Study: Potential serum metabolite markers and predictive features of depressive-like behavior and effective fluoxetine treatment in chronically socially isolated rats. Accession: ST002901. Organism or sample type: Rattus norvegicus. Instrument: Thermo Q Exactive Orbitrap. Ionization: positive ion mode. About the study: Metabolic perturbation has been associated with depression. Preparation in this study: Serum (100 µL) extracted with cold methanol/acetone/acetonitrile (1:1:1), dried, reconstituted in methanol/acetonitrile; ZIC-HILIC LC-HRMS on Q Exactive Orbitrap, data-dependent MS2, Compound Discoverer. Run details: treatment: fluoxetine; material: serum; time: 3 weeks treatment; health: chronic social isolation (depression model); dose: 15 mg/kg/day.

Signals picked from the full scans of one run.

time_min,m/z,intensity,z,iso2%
6.02,219.0971,1.5e6,1,-
6.02,144.9819,1.5e6,-,-
6.02,88.0391,6.4e5,1,-
6.02,139.0499,5.6e5,-,-
6.02,163.0498,4.1e5,-,-
6.02,492.1850,3.6e5,-,-
6.02,185.0705,2.7e5,-,-
6.02,366.3356,2.7e5,-,-
6.02,140.0339,2.5e5,-,-
6.02,118.1224,2.4e5,-,-
6.02,370.3669,2.3e5,1,-
6.02,146.1172,1.4e5,-,-
6.02,343.3389,1.3e5,-,-
6.02,154.1223,1.0e5,-,-
6.02,807.4272,9.2e4,-,-
6.02,238.1114,8.4e4,-,-
6.02,392.2784,6.8e4,-,-
6.02,270.2054,5.9e4,-,-
6.02,382.2939,5.8e4,-,-
6.02,408.3090,4.5e4,-,-
6.02,141.0655,4.1e4,-,-
6.02,178.1223,2.8e4,-,-
6.02,309.1259,2.6e4,-,-
6.02,96.0572,2.6e4,-,-
6.02,79.9897,2.5e4,-,-
6.02,103.0630,2.4e4,-,-
6.02,420.3309,2.2e4,-,-
6.07,83.0576,7.0e5,-,-
6.07,130.0496,3.5e5,-,-
6.07,308.2210,3.1e5,1,-
6.07,184.0600,1.8e5,-,-
6.07,134.1206,3.7e4,-,-
6.07,210.1120,3.1e4,-,-
6.13,276.1434,1.6e6,1,-
6.13,144.9818,1.3e6,-,-
6.13,174.1121,1.0e6,1,-
6.13,316.1357,8.5e5,1,-
6.13,128.1067,7.5e5,1,-
6.13,258.1329,3.5e5,1,-
6.13,358.2940,3.2e5,-,-
6.13,230.1382,2.2e5,-,-
6.13,356.2785,1.4e5,-,-
6.13,73.5372,1.3e5,-,-
6.13,300.1677,1.0e5,-,-
6.13,248.1485,9.9e4,-,-
6.13,283.1603,9.4e4,-,-
6.13,156.0652,8.2e4,-,-
6.13,181.1293,6.4e4,-,-
6.13,366.2626,6.3e4,-,-
6.13,61.0281,5.0e4,-,-
6.13,315.0936,4.3e4,-,-
6.13,378.2406,3.7e4,-,-
6.13,93.0446,3.4e4,-,-
6.13,268.1900,3.1e4,-,-
6.13,61.0274,2.8e4,-,-
6.18,342.2629,1.0e6,1,-
6.18,113.1071,9.4e5,1,-
6.18,116.0703,6.4e5,-,-
6.18,150.0911,3.8e5,-,-
6.18,303.0701,3.4e5,-,-
6.18,320.1516,2.7e5,-,-
6.18,294.1404,2.5e5,-,-
6.18,127.0387,1.9e5,-,-
6.18,365.1908,1.8e5,-,-
6.18,274.1102,1.7e5,-,-
6.18,325.0519,1.6e5,-,-
6.18,312.2161,1.5e5,-,-
6.18,202.1433,7.7e4,-,-
6.18,466.1738,7.1e4,-,-
6.18,323.1525,6.6e4,-,-
6.18,198.1121,5.8e4,-,-
6.18,212.1276,5.0e4,-,-
6.18,216.0683,5.0e4,-,-
6.18,228.1588,4.3e4,-,-
6.18,143.1177,4.1e4,-,-
6.18,238.0745,4.1e4,-,-
6.18,168.1227,3.8e4,-,-
6.18,641.2191,3.7e4,-,-
6.18,188.1640,3.6e4,-,-
6.18,609.2816,3.5e4,-,-
6.18,214.1433,3.4e4,-,-
6.18,145.0605,3.4e4,-,-
6.18,109.0714,2.9e4,-,-
6.18,244.1903,2.7e4,-,-
6.24,176.1278,1.5e6,1,-
6.24,74.0963,5.8e5,-,-
6.24,156.1381,4.3e5,-,-
6.24,221.0359,3.6e5,-,-
6.24,290.1227,1.4e5,-,-
6.24,223.0330,9.8e4,-,-
6.24,168.1016,9.1e4,-,-
6.24,384.0496,5.2e4,-,-
6.24,338.2315,3.9e4,-,-
6.24,97.0394,3.1e4,-,-
6.24,60.0809,3.0e4,-,-
6.24,326.3771,2.7e4,-,-
6.29,174.1485,1.6e5,-,-
6.29,83.0517,1.2e5,-,-
6.29,340.2474,9.7e4,-,-
6.29,368.1546,9.1e4,-,-
6.29,330.2630,8.8e4,-,-
6.29,286.1389,3.9e4,-,-
6.35,116.1068,5.8e5,-,-
6.35,124.0867,2.0e5,-,-
6.35,328.2473,1.1e5,-,-
6.35,96.0442,5.8e4,-,-
6.35,742.5345,5.0e4,-,-
6.35,168.0803,4.7e4,-,-
6.35,274.2004,2.5e4,-,-
6.40,348.1215,1.5e5,-,-
6.40,250.1431,1.2e5,-,-
6.40,254.1045,7.7e4,-,-
6.40,258.2057,7.7e4,-,-
6.40,199.1800,2.8e4,-,-
6.40,141.9831,2.3e4,-,-
6.40,124.0585,2.2e4,-,-
6.46,209.0724,1.7e6,-,-
6.46,226.0989,1.7e6,1,31
6.46,211.0694,5.7e5,-,-
6.46,809.4441,2.3e5,1,-
6.46,160.0965,2.0e5,-,-
6.46,125.1071,1.9e5,-,-
6.46,141.0099,1.9e5,-,-
6.46,191.0618,1.8e5,-,-
6.46,300.2161,5.5e4,-,-
6.46,160.1330,5.4e4,-,-
6.46,690.5040,4.2e4,-,-
6.46,63.5224,4.0e4,-,-
6.51,516.2979,1.6e6,1,-
6.51,342.3357,5.0e5,-,-
6.51,158.1537,3.8e5,-,-
6.51,498.2872,3.0e5,-,-
6.51,210.0869,2.9e5,-,-
6.51,538.2798,2.3e5,-,-
6.51,390.3356,1.6e5,-,-
6.51,157.0605,1.6e5,-,-
6.51,195.1224,1.6e5,-,-
6.51,647.3922,1.5e5,-,-
6.51,111.0551,1.3e5,-,-
6.51,368.3514,1.2e5,-,-
6.51,302.2318,8.8e4,-,-
6.51,230.1746,4.8e4,-,-
6.51,294.2267,3.6e4,-,-
6.57,238.0625,1.3e6,1,32
6.57,436.1592,1.1e6,1,-
6.57,193.0411,2.8e5,-,-
6.57,358.1849,2.6e5,-,-
6.57,312.2161,2.3e5,1,-
6.57,172.0964,1.5e5,-,-
6.57,97.0759,1.4e5,-,-
6.57,109.0758,1.0e5,-,-
6.57,195.0382,9.2e4,-,-
6.57,172.1328,9.0e4,-,-
6.57,716.5189,4.2e4,-,-
6.57,188.0704,3.4e4,-,-
6.57,124.0882,2.6e4,-,-
6.62,177.0462,1.0e6,1,30
6.62,312.1103,9.8e5,1,-
6.62,220.0812,7.9e5,1,-
6.62,205.0411,7.1e5,1,32
6.62,125.0150,7.1e5,1,-
6.62,151.0306,5.5e5,1,23
6.62,242.1744,5.2e5,-,-
6.62,148.0424,5.0e5,-,-
6.62,142.1224,4.6e5,-,-
6.62,223.0515,4.6e5,-,-
6.62,149.0456,4.0e5,-,-
6.62,358.1123,3.4e5,-,-
6.62,222.0676,3.2e5,-,-
6.62,138.9949,3.1e5,-,-
6.62,142.0775,2.7e5,1,-
6.62,182.0808,2.5e5,-,-
6.62,218.1382,2.3e5,-,-
6.62,115.0541,2.3e5,-,-
6.62,236.0833,2.0e5,-,-
6.62,163.0305,2.0e5,-,-
6.62,141.0696,1.8e5,-,-
6.62,289.1538,1.7e5,-,-
6.62,225.0486,1.4e5,-,-
6.62,122.0268,1.2e5,-,-
6.62,514.2819,1.1e5,-,-
6.62,116.0618,1.0e5,-,-
6.62,83.0801,1.0e5,-,-
6.62,128.0618,8.9e4,-,-
6.62,152.0258,8.3e4,-,-
6.62,202.0705,7.6e4,-,-
6.62,60.0186,6.7e4,-,-
6.62,140.9913,6.5e4,-,-
6.62,122.0598,6.3e4,-,-
6.62,165.0276,6.0e4,-,-
6.62,130.0609,6.0e4,-,-
6.62,146.0809,5.8e4,-,-
6.62,192.0864,5.3e4,-,-
6.62,212.1488,5.3e4,-,-
6.62,232.1538,4.1e4,-,-
6.62,85.0395,3.9e4,-,-
6.62,782.5657,3.6e4,-,-
6.62,238.0820,3.5e4,-,-
6.68,195.0568,1.8e6,1,27
6.68,86.0962,1.7e6,-,-
